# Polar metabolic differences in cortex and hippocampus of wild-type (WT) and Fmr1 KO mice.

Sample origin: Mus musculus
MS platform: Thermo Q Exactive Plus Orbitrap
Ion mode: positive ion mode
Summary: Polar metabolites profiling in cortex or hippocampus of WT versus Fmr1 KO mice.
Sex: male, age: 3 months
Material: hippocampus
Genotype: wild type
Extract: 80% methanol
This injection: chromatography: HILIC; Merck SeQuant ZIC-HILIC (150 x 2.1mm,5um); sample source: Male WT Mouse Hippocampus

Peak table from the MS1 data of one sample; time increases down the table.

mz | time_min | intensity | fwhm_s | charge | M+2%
339.264 | 4.15 | 7.2e4 | 66 | - | -
145.985 | 4.18 | 6.9e5 | 9 | - | -
224.914 | 4.18 | 6.7e5 | 9 | - | -
121.966 | 4.18 | 2.7e5 | 12 | - | -
276.180 | 4.18 | 1.9e5 | 62 | - | -
495.200 | 4.18 | 1.8e5 | 24 | 1 | -
124.076 | 4.18 | 1.3e5 | 14 | - | -
228.911 | 4.18 | 1.3e5 | 12 | - | -
136.075 | 4.18 | 9.4e4 | 42 | - | -
121.029 | 4.18 | 9.0e4 | 65 | - | -
83.050 | 4.18 | 8.1e4 | 75 | - | -
222.124 | 4.18 | 8.1e4 | 23 | - | -
134.118 | 4.18 | 8.0e4 | 40 | - | -
178.086 | 4.18 | 6.4e4 | 9 | - | -
92.058 | 4.18 | 6.0e4 | 24 | - | -
178.132 | 4.18 | 5.8e4 | 12 | - | -
281.164 | 4.20 | 2.6e5 | 24 | - | -
271.598 | 4.20 | 1.8e5 | 23 | - | -
543.186 | 4.20 | 1.4e5 | 23 | - | -
346.081 | 4.20 | 9.2e4 | 12 | - | -
373.321 | 4.20 | 8.8e4 | 147 | - | -
213.123 | 4.20 | 8.7e4 | 53 | - | -
73.028 | 4.20 | 5.4e4 | 14 | - | -
226.912 | 4.23 | 6.4e5 | 13 | - | -
119.086 | 4.23 | 5.2e5 | 16 | - | -
216.158 | 4.23 | 4.5e5 | 9 | - | -
243.185 | 4.23 | 3.5e5 | 10 | - | -
284.295 | 4.23 | 3.1e5 | 12 | - | -
191.085 | 4.23 | 2.3e5 | 32 | - | -
236.028 | 4.23 | 2.3e5 | 12 | - | -
209.107 | 4.23 | 1.9e5 | 16 | - | -
417.376 | 4.23 | 1.8e5 | 43 | - | -
189.123 | 4.23 | 1.7e5 | 75 | - | -
116.107 | 4.23 | 1.3e5 | 199 | - | -
365.206 | 4.23 | 1.2e5 | 105 | - | -
102.055 | 4.23 | 7.6e4 | 19 | - | -
256.118 | 4.23 | 7.5e4 | 23 | - | -
355.136 | 4.23 | 7.1e4 | 16 | - | -
138.091 | 4.23 | 6.8e4 | 10 | - | -
152.107 | 4.23 | 5.4e4 | 27 | - | -
